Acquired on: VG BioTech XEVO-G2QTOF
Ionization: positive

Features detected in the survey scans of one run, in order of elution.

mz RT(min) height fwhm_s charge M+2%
338.337 11.25 2.8e2 2 - -
102.091 11.25 2.7e2 2 - -
487.360 11.25 4.2e2 1 - -
723.464 11.25 3.9e2 2 - -
354.287 11.25 3.3e2 2 - -
170.100 11.25 3.2e2 1 - -
249.205 11.25 2.8e2 3 - -
679.440 11.26 5.0e2 3 - -
182.193 11.26 4.8e2 1 - -
284.294 11.26 3.0e2 1 - -
273.166 11.26 6.6e2 2 - -
547.367 11.26 6.3e2 3 - -
229.141 11.26 5.6e2 4 - -
558.099 11.26 4.6e2 1 - -
614.477 11.26 3.0e2 3 - -
171.149 11.26 5.1e2 3 - -
570.452 11.26 4.4e2 1 - -
149.024 11.26 4.1e2 3 - -
594.273 11.26 3.1e2 1 - -
112.085 11.27 5.3e2 1 - -
355.285 11.27 3.6e2 2 - -
487.371 11.27 3.2e2 1 - -
444.339 11.27 2.7e2 2 - -
538.165 11.27 5.5e2 2 1 13
547.380 11.27 2.8e2 0 - -
245.114 11.27 4.4e2 4 - -
229.145 11.27 3.7e2 1 - -
537.166 11.27 6.6e2 3 - -
371.257 11.27 4.1e2 1 - -
217.105 11.28 4.3e2 4 - -
270.284 11.28 4.1e2 1 - -
592.273 11.28 3.5e2 1 - -
231.100 11.28 3.3e2 1 - -
207.159 11.28 2.8e2 3 - -
338.343 11.28 2.9e2 2 - -
354.282 11.28 2.7e2 1 - -
233.079 11.28 3.0e2 2 - -
415.277 11.28 4.3e2 1 - -
359.239 11.29 3.1e2 1 - -
375.216 11.29 5.8e2 2 - -
505.343 11.29 2.7e2 1 - -
174.125 11.29 3.8e2 0 - -
399.302 11.29 5.0e2 1 - -
229.143 11.29 4.9e2 3 - -
547.366 11.30 4.5e2 1 - -
102.127 11.30 4.4e2 1 - -
614.479 11.30 3.7e2 1 - -
723.466 11.30 4.5e2 2 - -
621.279 11.30 4.0e2 1 - -
538.159 11.30 3.1e2 1 - -
526.440 11.30 4.3e2 1 - -
503.343 11.30 5.2e2 1 - -
359.245 11.30 2.8e2 1 - -
229.139 11.31 4.3e2 3 - -
289.148 11.31 4.0e2 1 - -
130.160 11.31 3.1e2 2 - -
280.099 11.31 3.0e2 1 - -
158.097 11.31 2.9e2 1 - -
371.252 11.31 4.5e2 1 - -
245.114 11.31 5.8e2 1 - -
482.399 11.31 3.7e2 2 - -
559.086 11.31 3.1e2 1 - -
245.118 11.32 5.7e2 3 - -
279.089 11.32 5.6e2 1 - -
658.505 11.32 3.0e2 2 - -
547.371 11.32 4.6e2 1 - -
112.086 11.32 4.5e2 2 - -
173.079 11.32 4.2e2 1 - -
271.277 11.32 3.8e2 2 - -
723.460 11.32 3.7e2 3 - -
669.289 11.32 2.9e2 1 - -
559.098 11.32 2.7e2 1 - -
215.126 11.33 5.5e2 7 - -
158.098 11.33 3.7e2 1 - -
547.354 11.33 6.0e2 1 - -
270.280 11.33 2.9e2 1 - -
503.335 11.33 5.5e2 2 - -
245.113 11.33 5.6e2 1 - -
679.443 11.33 3.6e2 1 - -
245.120 11.33 4.3e2 1 - -
487.359 11.33 3.0e2 4 - -
354.281 11.33 2.9e2 1 - -
359.238 11.34 3.7e2 1 - -
115.086 11.34 2.9e2 2 - -
289.143 11.34 3.5e2 2 - -
231.101 11.34 3.1e2 2 - -
375.209 11.34 5.9e2 1 - -
262.183 11.34 2.9e2 2 - -
229.145 11.34 5.8e2 1 - -
547.360 11.34 5.7e2 1 1 -
130.160 11.34 3.1e2 1 - -
229.141 11.35 6.0e2 1 - -
215.129 11.35 5.6e2 1 - -
503.344 11.35 4.5e2 1 - -
592.393 11.35 3.0e2 1 - -
355.279 11.35 3.0e2 1 - -
479.274 11.35 2.8e2 2 - -
415.274 11.35 5.1e2 1 - -
679.438 11.35 4.8e2 4 1 -
547.353 11.35 5.5e2 1 1 -
635.413 11.35 5.9e2 2 1 -
399.308 11.35 5.9e2 2 - -
526.433 11.35 5.4e2 3 1 -
599.410 11.36 3.9e2 1 - -
174.128 11.36 6.5e2 2 - -
591.392 11.36 6.4e2 2 - -
170.097 11.36 4.7e2 1 - -
359.243 11.36 2.7e2 1 - -
233.076 11.36 3.9e2 3 - -
139.915 11.36 3.2e2 3 - -
482.405 11.36 3.2e2 3 - -
479.280 11.36 3.0e2 1 - -
723.463 11.37 3.8e2 1 - -
171.151 11.37 3.4e2 1 - -
104.106 11.37 3.3e2 3 - -
217.106 11.37 5.9e2 4 - -
723.471 11.37 3.3e2 1 - -
547.364 11.37 5.9e2 3 - -
339.343 11.37 5.8e2 1 - -
130.159 11.37 3.5e2 1 - -
591.383 11.38 6.0e2 1 - -
371.254 11.38 4.4e2 2 1 -
355.283 11.38 3.1e2 1 - -
526.428 11.38 3.6e2 1 - -
407.333 11.38 4.4e2 2 - -
459.308 11.38 5.7e2 2 - -
187.127 11.38 3.2e2 1 - -
592.395 11.38 2.7e2 1 - -
375.212 11.39 6.5e2 1 - -
570.459 11.39 3.1e2 1 - -
115.086 11.39 2.8e2 1 - -
391.282 11.39 2.8e2 2 - -
484.415 11.39 3.5e2 2 - -
429.242 11.39 3.8e2 3 - -
158.096 11.39 3.5e2 1 - -
635.407 11.40 4.2e2 1 - -
473.324 11.40 3.6e2 2 - -
385.353 11.40 3.5e2 2 - -
233.080 11.40 3.8e2 2 - -
635.418 11.40 3.8e2 3 1 -
452.393 11.40 2.8e2 1 - -
234.017 11.40 2.7e2 1 - -
429.304 11.40 4.1e2 1 1 -
249.209 11.40 3.1e2 1 - -
339.347 11.41 6.4e2 2 - -
424.298 11.41 4.4e2 1 - -
429.293 11.41 3.5e2 1 - -
459.316 11.41 6.0e2 1 - -
217.105 11.41 4.9e2 4 - -
273.171 11.41 6.6e2 1 - -
385.271 11.41 4.1e2 1 - -
526.429 11.41 3.3e2 1 - -
158.093 11.41 2.9e2 1 - -
547.373 11.41 2.9e2 1 - -
424.311 11.41 3.3e2 1 - -
399.306 11.42 4.8e2 1 - -
503.337 11.42 4.8e2 1 - -
171.150 11.42 4.3e2 2 - -
443.340 11.42 3.5e2 1 - -
231.103 11.42 2.7e2 1 - -
234.015 11.43 3.8e2 2 - -
231.100 11.43 5.2e2 2 - -
104.107 11.44 3.8e2 3 - -
429.239 11.44 5.1e2 2 - -
487.359 11.44 2.7e2 1 - -
376.215 11.44 2.8e2 1 - -
459.306 11.44 4.5e2 2 - -
112.087 11.45 5.7e2 2 - -
170.097 11.45 5.3e2 2 - -
233.081 11.45 4.6e2 3 - -
599.411 11.45 3.5e2 1 - -
102.127 11.45 3.4e2 1 - -
339.344 11.45 3.4e2 1 - -
234.019 11.45 4.9e2 1 - -
229.142 11.45 6.3e2 2 - -
415.294 11.45 3.4e2 1 - -
591.390 11.45 3.2e2 1 1 -
503.340 11.46 3.7e2 1 - -
139.917 11.46 3.5e2 1 - -
429.239 11.47 5.1e2 1 - -
215.124 11.47 5.9e2 4 - -
359.239 11.47 3.5e2 1 - -
245.117 11.47 6.3e2 2 - -
217.104 11.48 5.3e2 2 - -
139.914 11.48 2.9e2 4 - -
231.097 11.48 3.8e2 1 - -
649.120 11.48 2.9e2 1 1 -
371.254 11.48 3.6e2 1 - -
354.288 11.48 3.1e2 2 - -
406.328 11.48 3.4e2 2 - -
231.102 11.48 3.9e2 1 - -
547.356 11.48 2.9e2 1 - -
130.159 11.49 3.9e2 1 - -
187.127 11.49 3.1e2 1 - -
271.190 11.49 6.5e2 2 - -
170.097 11.49 5.2e2 4 - -
102.128 11.49 2.9e2 2 - -
635.417 11.49 2.8e2 1 - -
423.302 11.49 5.3e2 1 - -
122.925 11.49 2.8e2 4 - -
